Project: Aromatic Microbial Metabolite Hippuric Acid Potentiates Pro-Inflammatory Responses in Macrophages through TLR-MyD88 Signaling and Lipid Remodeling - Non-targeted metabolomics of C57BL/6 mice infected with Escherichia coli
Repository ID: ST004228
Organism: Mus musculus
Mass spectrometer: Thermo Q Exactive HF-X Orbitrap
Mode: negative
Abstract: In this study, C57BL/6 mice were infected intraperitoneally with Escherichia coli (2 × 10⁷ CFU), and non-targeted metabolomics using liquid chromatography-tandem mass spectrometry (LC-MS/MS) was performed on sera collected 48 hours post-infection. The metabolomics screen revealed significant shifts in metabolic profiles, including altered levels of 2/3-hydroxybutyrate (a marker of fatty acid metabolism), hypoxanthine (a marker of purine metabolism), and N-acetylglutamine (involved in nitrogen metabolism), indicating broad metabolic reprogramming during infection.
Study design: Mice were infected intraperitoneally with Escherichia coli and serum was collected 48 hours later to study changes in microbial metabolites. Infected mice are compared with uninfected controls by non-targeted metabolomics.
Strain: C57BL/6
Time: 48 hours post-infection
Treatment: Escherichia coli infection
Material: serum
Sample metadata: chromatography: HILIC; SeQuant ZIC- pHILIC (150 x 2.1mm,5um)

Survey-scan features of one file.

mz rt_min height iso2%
763.3647 2.99 1.9e5 -
143.1077 3.01 2.7e6 -
91.0221 3.01 2.5e6 -
378.2418 3.01 1.2e6 -
254.0706 3.01 1.0e6 -
180.0336 3.01 8.2e5 -
188.0565 3.01 2.3e5 -
151.5575 3.01 2.0e5 -
304.1226 3.01 2.0e5 -
207.0951 3.03 4.3e5 -
112.0516 3.03 1.8e5 -
73.0295 3.04 1.4e6 -
417.1195 3.04 8.3e5 -
186.0408 3.04 2.3e5 -
215.1039 3.06 2.0e6 5
208.0561 3.06 2.0e5 -
283.0825 3.08 2.2e6 -
139.0070 3.08 1.7e6 -
160.0615 3.08 2.7e5 -
146.0611 3.08 2.1e5 -
210.0885 3.10 1.7e6 -
190.0511 3.10 1.3e6 -
197.0316 3.10 1.2e6 -
325.1077 3.10 8.3e5 -
460.2600 3.10 2.6e5 -
101.0608 3.12 1.8e6 -
247.0031 3.14 4.9e5 -
293.0781 3.14 3.9e5 -
130.0509 3.16 2.7e6 -
232.1192 3.16 7.5e5 -
380.2574 3.16 5.2e5 -
88.0404 3.18 4.5e5 -
179.0350 3.19 8.2e5 -
75.0138 3.19 3.9e5 -
168.9994 3.19 3.9e5 -
75.0032 3.19 2.7e5 -
187.0613 3.19 2.0e5 -
111.0199 3.21 2.1e6 -
149.0009 3.21 1.7e6 -
147.0662 3.21 6.9e5 -
